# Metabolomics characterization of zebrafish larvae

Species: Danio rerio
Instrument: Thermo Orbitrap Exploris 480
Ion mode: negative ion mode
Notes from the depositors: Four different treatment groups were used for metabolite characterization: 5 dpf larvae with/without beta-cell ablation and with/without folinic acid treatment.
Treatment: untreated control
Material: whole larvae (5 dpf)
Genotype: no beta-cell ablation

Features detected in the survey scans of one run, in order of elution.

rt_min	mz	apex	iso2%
0.19	126.965	2.6e5	-
0.35	126.965	3.3e5	-
0.35	120.032	1.5e5	-
0.35	93.021	7.3e4	-
0.64	93.021	6.6e4	-
0.76	126.965	3.4e5	-
0.76	120.032	1.9e5	-
0.76	93.021	8.5e4	-
0.76	80.002	6.3e4	-
0.89	126.965	2.6e5	-
0.98	126.965	2.5e5	-
1.09	119.035	6.2e5	70
1.09	229.051	4.3e5	-
1.09	239.871	1.5e5	-
1.09	137.024	1.5e5	-
1.09	151.040	1.4e5	-
1.09	425.103	1.1e5	-
1.09	157.123	1.0e5	-
1.09	101.061	1.0e5	-
1.09	101.024	9.0e4	-
1.09	847.625	7.5e4	-
1.09	227.072	7.3e4	-
1.09	253.217	7.2e4	-
1.09	117.019	7.1e4	-
1.09	243.067	6.6e4	-
1.09	165.019	6.5e4	-
1.09	115.076	6.3e4	-
1.10	265.075	3.7e5	-
1.10	641.091	3.1e5	-
1.10	179.038	1.9e5	-
1.10	227.202	1.7e5	-
1.10	153.869	9.2e4	-
1.10	87.045	6.5e4	-
1.11	281.249	6.5e5	-
1.11	160.935	3.1e5	-
1.11	199.170	6.4e4	-
1.11	279.233	6.1e4	-
1.12	337.796	2.8e5	-
1.12	342.798	1.6e5	-
1.12	91.004	1.4e5	-
1.12	242.873	1.3e5	-
1.12	236.870	1.3e5	-
1.12	846.623	1.2e5	-
1.12	105.019	1.1e5	-
1.12	380.842	8.4e4	-
1.12	379.843	8.2e4	-
1.12	238.913	7.3e4	-
1.14	85.004	2.3e5	-
1.14	118.918	2.0e5	-
1.14	832.607	1.6e5	-
1.14	642.092	1.2e5	-
1.14	341.796	7.1e4	-
1.15	112.986	4.5e5	-
1.16	98.025	6.1e4	-
1.18	182.989	2.8e5	-
1.18	88.004	2.7e5	-
1.18	121.030	2.4e5	-
1.18	339.796	2.2e5	-
1.18	171.832	1.4e5	-
1.18	382.843	1.3e5	-
1.21	93.009	4.8e5	-
1.22	172.958	6.0e5	-
1.22	112.986	5.1e5	-
1.22	134.047	4.5e5	-
1.22	216.854	3.9e5	-
1.22	117.929	3.4e5	-
1.22	272.883	2.9e5	-
1.22	195.906	2.4e5	-
1.22	218.963	2.2e5	-
1.22	232.925	2.0e5	-
1.22	95.025	1.9e5	-
1.22	165.023	1.8e5	-
1.22	210.932	1.4e5	-
1.22	149.995	1.4e5	-
1.22	115.004	1.3e5	-
1.22	119.017	1.2e5	-
1.22	232.979	1.1e5	-
1.22	196.994	9.9e4	-
1.22	192.911	9.8e4	-
1.22	196.903	8.7e4	-
1.22	350.861	7.2e4	-
1.22	310.902	7.1e4	-
1.22	173.957	7.0e4	-
1.22	286.912	6.5e4	-
1.22	376.844	6.2e4	-
1.28	666.086	1.0e5	-
1.30	109.986	9.5e4	-
1.31	95.025	2.7e5	-
1.31	167.837	2.2e5	-
1.31	381.843	6.6e4	-
1.34	85.004	7.3e5	-
1.34	120.032	2.0e5	-
1.34	103.015	6.7e4	-
1.36	112.986	4.5e5	-
1.36	117.929	3.0e5	-
1.36	272.883	2.1e5	-
1.36	102.010	1.4e5	-
1.36	100.961	1.4e5	-
1.36	132.900	1.3e5	-
1.36	304.979	1.2e5	-
1.36	132.868	1.0e5	-
1.36	118.927	7.9e4	-
1.36	135.971	7.3e4	-
1.36	134.865	6.8e4	-
1.36	310.902	6.4e4	-
1.37	79.030	3.8e5	-
1.37	100.934	2.4e5	-
1.38	169.834	2.6e5	-
1.38	80.002	9.5e4	-
1.38	110.000	6.5e4	-
1.39	154.947	8.9e4	-
1.41	172.958	5.7e5	-
1.41	232.925	2.0e5	-
1.41	115.040	6.9e4	-
1.41	173.958	6.0e4	-
1.42	85.004	6.8e5	-
1.42	218.963	2.1e5	-
1.42	232.979	8.6e4	-
1.42	286.912	8.4e4	-
1.42	111.020	7.1e4	-
1.42	118.927	6.6e4	-
1.48	272.883	2.6e5	-
1.48	102.010	1.9e5	-
1.48	196.994	1.3e5	-
1.48	218.963	1.3e5	-
1.48	237.953	1.0e5	-
1.48	154.947	9.9e4	-
1.48	250.982	7.8e4	-
1.48	103.015	6.4e4	-
1.48	173.958	6.0e4	-
1.52	88.004	4.3e5	-
1.52	95.025	2.7e5	-
1.53	232.925	2.9e5	-
1.53	117.929	2.2e5	-
1.53	272.883	2.2e5	-
1.53	304.979	2.0e5	-
1.53	196.994	1.3e5	-
1.53	154.947	1.2e5	-
1.53	292.891	6.3e4	-
1.56	118.927	6.9e4	-
1.59	79.030	4.2e5	-
1.59	95.025	2.6e5	-
1.59	96.970	2.4e5	-
1.59	130.957	1.4e5	-
1.59	175.001	8.0e4	-
1.59	102.957	7.2e4	-
1.59	144.992	6.4e4	-
1.60	232.925	6.8e5	-
1.60	208.935	5.9e5	-
1.60	272.883	4.1e5	-
1.60	216.854	3.6e5	-
1.60	195.906	3.4e5	-
1.60	117.929	3.0e5	-
1.60	154.947	2.6e5	-
1.60	218.963	2.6e5	-
1.60	210.932	2.4e5	-
1.60	100.934	2.4e5	-
1.60	196.994	2.2e5	-
1.60	173.004	2.1e5	-
1.60	286.912	2.0e5	-
1.60	109.986	1.8e5	-
1.60	310.902	1.8e5	-
1.60	173.957	1.7e5	-
1.60	292.891	1.6e5	-
1.60	304.979	1.6e5	-
1.60	241.031	1.4e5	-
1.60	237.952	1.2e5	-
1.60	250.982	1.1e5	-
1.60	232.979	1.0e5	-
1.60	196.904	1.0e5	-
1.60	192.911	9.6e4	-
1.60	174.955	9.5e4	-
1.60	233.924	8.9e4	-
1.60	350.861	8.5e4	-
1.60	328.045	8.0e4	-
1.60	217.854	7.4e4	-
1.60	314.930	7.4e4	-
1.60	288.909	7.4e4	-
1.60	279.039	7.2e4	-
1.60	294.831	6.8e4	-
1.60	190.949	6.2e4	-
1.62	171.027	1.4e5	-
1.62	160.999	6.6e4	-
1.64	102.010	1.5e5	-
1.65	88.004	4.0e5	-
1.69	272.883	6.2e5	-
1.69	248.973	5.8e5	-
1.69	251.059	4.9e5	-
1.69	195.906	4.8e5	-
1.69	216.854	4.3e5	-
1.69	153.992	4.0e5	-
1.69	218.963	3.5e5	-
1.69	210.932	3.4e5	-
1.69	829.608	3.4e5	19
1.69	196.994	3.3e5	-
1.69	154.947	3.2e5	-
1.69	286.912	3.0e5	-
1.69	310.902	2.5e5	-
1.69	292.891	2.4e5	-
1.69	117.929	2.3e5	-
1.69	173.958	2.0e5	-
1.69	237.952	2.0e5	-
1.69	250.982	1.7e5	-
1.69	192.911	1.6e5	-
1.69	244.985	1.6e5	-
1.69	174.955	1.5e5	-
1.69	256.961	1.5e5	-
1.69	149.995	1.4e5	-
1.69	297.244	1.3e5	-
1.69	304.979	1.3e5	-
1.69	280.124	1.3e5	-
1.69	288.909	1.2e5	-
1.69	277.006	1.2e5	-
1.69	174.982	1.2e5	-
1.69	233.924	1.2e5	-
1.69	362.084	1.1e5	-
1.69	284.522	1.1e5	-
1.69	196.903	1.1e5	-
1.69	162.982	9.8e4	-
1.69	217.854	9.5e4	-
1.69	372.069	9.5e4	-
1.69	304.034	9.3e4	-
1.69	305.018	9.2e4	-
1.69	234.922	9.0e4	-
1.69	243.062	9.0e4	-
1.69	209.934	8.8e4	-
1.69	215.964	8.7e4	-
1.69	287.036	8.5e4	-
1.69	188.952	8.0e4	-
1.69	234.958	8.0e4	-
1.69	294.831	7.9e4	-
1.69	311.169	7.2e4	-
1.69	373.065	7.1e4	-
1.69	295.228	7.1e4	-
1.69	199.044	6.9e4	-
1.69	230.986	6.9e4	-
1.69	272.024	6.9e4	-
1.69	226.996	6.7e4	-
1.69	238.950	6.5e4	-
1.69	294.180	6.5e4	-
1.69	243.027	6.3e4	-
1.69	744.555	6.3e4	-
1.69	373.567	6.0e4	-
1.70	145.973	2.0e5	-
1.71	137.986	7.3e4	-
1.75	94.005	9.2e4	-
1.75	202.073	9.1e4	-
1.76	88.004	5.5e5	-
1.76	121.016	1.1e5	-
1.76	146.025	7.5e4	-
1.77	426.055	3.4e5	-
1.77	96.970	2.1e5	-
1.77	453.066	1.7e5	-
1.80	298.943	7.5e5	-
1.80	140.986	5.1e5	-
1.80	232.925	3.9e5	-
1.80	463.051	3.7e5	-
1.80	489.278	3.2e5	-
1.80	337.075	2.9e5	-
1.80	421.227	2.9e5	-
1.80	228.984	2.2e5	-
1.80	473.283	2.0e5	-
1.80	846.622	9.7e4	-
1.81	226.178	1.0e5	-
1.83	591.340	2.9e5	-
1.83	81.296	1.5e5	-
1.84	120.032	3.0e5	-
1.84	93.021	1.5e5	-
1.84	353.186	1.5e5	-
1.84	425.109	1.4e5	-
1.84	160.038	1.1e5	-
1.86	124.002	1.5e5	-
1.87	168.989	3.0e5	-
1.87	77.792	1.9e5	-
1.87	409.263	1.8e5	-
1.87	411.094	1.5e5	-
1.87	179.883	1.4e5	-
1.88	295.137	7.0e5	-
1.88	269.122	6.8e5	-
1.88	183.013	6.8e5	-
1.88	301.112	6.5e5	-
1.88	609.329	6.2e5	-
1.88	266.588	5.8e5	-
1.88	283.101	5.6e5	-
1.88	525.325	5.3e5	-
1.88	481.299	5.2e5	-
1.88	234.064	5.2e5	-
1.88	577.324	4.8e5	-
1.88	379.060	4.7e5	-
1.88	497.167	4.6e5	-
1.88	245.049	4.5e5	-
1.88	172.991	4.4e5	-
1.88	307.064	4.2e5	-
1.88	81.297	4.0e5	-
1.88	513.310	3.8e5	-
1.88	215.038	3.5e5	-
1.88	134.047	3.5e5	-
1.88	203.002	3.2e5	-
1.88	237.117	2.8e5	-
1.88	497.294	2.6e5	-
1.88	379.156	2.5e5	-
1.88	495.278	2.5e5	-
1.88	393.172	2.4e5	-
1.88	252.074	1.8e5	-
1.88	557.336	1.4e5	-
1.88	115.040	1.0e5	-
1.88	106.986	9.7e4	-
1.89	841.529	3.3e5	-
1.89	183.005	1.5e5	-
1.89	102.020	1.0e5	-
1.91	666.086	1.5e5	-
1.91	103.015	1.3e5	-
1.92	172.958	6.4e5	-
1.92	236.096	5.7e5	-
1.92	499.310	4.6e5	-
1.92	511.273	3.2e5	-
1.92	374.237	3.2e5	-
1.92	410.238	3.2e5	-
1.92	394.169	3.0e5	-
1.92	512.331	3.0e5	-
1.92	158.901	2.4e5	-
1.92	252.573	2.1e5	-
1.92	524.305	2.0e5	-
1.92	321.220	1.9e5	-
1.92	428.963	1.9e5	-
1.92	378.175	1.8e5	-
1.92	277.182	1.6e5	-
1.92	404.284	1.2e5	-
1.92	406.206	1.2e5	-
1.92	155.906	1.2e5	-
1.92	432.221	1.1e5	-
1.92	381.033	1.0e5	-
1.92	462.268	1.0e5	-
1.92	343.175	9.4e4	-
1.94	382.206	4.8e5	-
1.94	380.190	2.7e5	-
1.94	416.284	2.2e5	-
1.94	266.024	1.5e5	-
1.94	843.536	9.1e4	-
1.94	156.895	9.0e4	-
1.94	141.017	8.6e4	-
1.95	352.136	4.7e5	45
1.95	160.038	1.1e5	-
1.95	510.309	1.0e5	-
1.95	148.907	6.7e4	-
1.95	435.297	6.2e4	-
1.96	323.150	7.5e5	-
1.96	356.190	5.2e5	-
1.96	366.138	1.3e5	-
1.96	392.154	1.2e5	-
1.96	341.270	1.0e5	-
1.96	283.119	7.7e4	-
1.96	174.982	6.2e4	-
1.97	322.186	3.8e5	-
1.97	146.908	2.6e5	-
1.97	270.135	1.1e5	-
1.97	314.168	8.8e4	-
1.97	83.025	6.8e4	-
1.98	237.113	8.2e4	-
2.01	211.134	1.8e5	-
2.01	77.015	7.2e4	-
2.02	318.737	7.4e5	-
2.02	279.160	7.3e5	-
2.02	376.216	7.2e5	-
2.02	406.263	7.2e5	-
2.02	357.174	6.8e5	-
2.02	513.289	6.7e5	-
2.02	257.176	6.6e5	-
2.02	349.061	6.5e5	-
2.02	213.964	6.2e5	-
2.02	769.529	6.0e5	17
2.02	269.131	5.9e5	-
2.02	376.567	5.9e5	-
2.02	241.072	5.8e5	-
2.02	352.158	5.8e5	-
2.02	277.145	5.5e5	-
2.02	350.175	5.2e5	-
2.02	390.232	5.1e5	-
2.02	392.248	5.0e5	-
2.02	340.122	5.0e5	-
2.02	236.096	4.9e5	-
2.02	255.124	4.6e5	-
2.02	247.810	4.6e5	-
2.02	434.295	4.5e5	-
2.02	428.248	4.5e5	-
2.02	404.247	4.4e5	-
2.02	316.158	4.3e5	-
2.02	381.232	4.3e5	-
2.02	398.201	4.2e5	-
2.02	271.228	4.2e5	-
2.02	311.132	4.1e5	-
2.02	227.038	4.1e5	-
2.02	795.545	4.1e5	-
2.02	339.145	4.0e5	-
2.02	511.274	4.0e5	-
2.02	253.112	3.9e5	-
2.02	362.201	3.7e5	-
2.02	450.232	3.7e5	-
2.02	359.209	3.6e5	-
2.02	370.169	3.5e5	-
